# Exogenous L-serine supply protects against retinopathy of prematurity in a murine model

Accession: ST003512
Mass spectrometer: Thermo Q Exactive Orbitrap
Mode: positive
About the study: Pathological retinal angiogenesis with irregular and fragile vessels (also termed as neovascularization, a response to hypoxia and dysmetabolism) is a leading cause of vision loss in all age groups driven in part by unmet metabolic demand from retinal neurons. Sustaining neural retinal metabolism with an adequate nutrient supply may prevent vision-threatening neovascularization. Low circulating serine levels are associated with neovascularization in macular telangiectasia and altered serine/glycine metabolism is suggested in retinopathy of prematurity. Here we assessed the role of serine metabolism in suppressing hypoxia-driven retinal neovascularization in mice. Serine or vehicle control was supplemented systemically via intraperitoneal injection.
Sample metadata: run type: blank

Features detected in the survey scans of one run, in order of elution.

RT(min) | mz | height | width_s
21.29 | 242.1046 | 7.1e3 | 21
21.34 | 290.9048 | 6.3e3 | 19
21.36 | 396.8475 | 1.0e4 | 11
21.36 | 338.8402 | 7.2e3 | 21
21.36 | 164.1277 | 7.1e3 | 134
21.36 | 299.0190 | 6.8e3 | 14
21.36 | 161.1281 | 6.4e3 | 12
21.38 | 290.8834 | 4.0e4 | 25
21.38 | 356.8550 | 1.8e4 | 36
21.38 | 280.9278 | 1.2e4 | 15
21.38 | 316.8581 | 1.2e4 | 12
21.38 | 202.8852 | 7.7e3 | 15
21.41 | 256.8914 | 1.7e4 | 11
21.41 | 180.9034 | 1.5e4 | 11
21.41 | 191.1384 | 1.4e4 | 19
21.41 | 412.8213 | 1.2e4 | 6
21.41 | 247.0214 | 1.1e4 | 24
21.41 | 236.8986 | 1.0e4 | 8
21.41 | 318.9127 | 8.7e3 | 6
21.41 | 218.9068 | 7.3e3 | 40
21.41 | 340.8944 | 6.7e3 | 11
21.41 | 173.0803 | 6.7e3 | 136
21.41 | 256.9720 | 6.4e3 | 11
21.41 | 246.0230 | 6.3e3 | 11
21.43 | 323.0006 | 2.0e4 | 51
21.43 | 218.8948 | 1.8e4 | 12
21.43 | 258.9459 | 1.4e4 | 10
21.43 | 234.9096 | 1.4e4 | 11
21.43 | 298.0209 | 7.6e3 | 21
21.43 | 224.9118 | 6.0e3 | 39
21.43 | 278.8613 | 5.9e3 | 14
21.45 | 332.8319 | 9.6e3 | 8
21.45 | 126.0661 | 5.9e3 | 17
21.48 | 145.0131 | 2.0e4 | 28
21.48 | 234.8688 | 1.5e4 | 14
21.48 | 196.8773 | 1.2e4 | 13
21.48 | 272.8654 | 9.8e3 | 8
21.48 | 246.0268 | 9.7e3 | 21
21.48 | 250.8835 | 8.1e3 | 10
21.48 | 316.8140 | 7.8e3 | 8
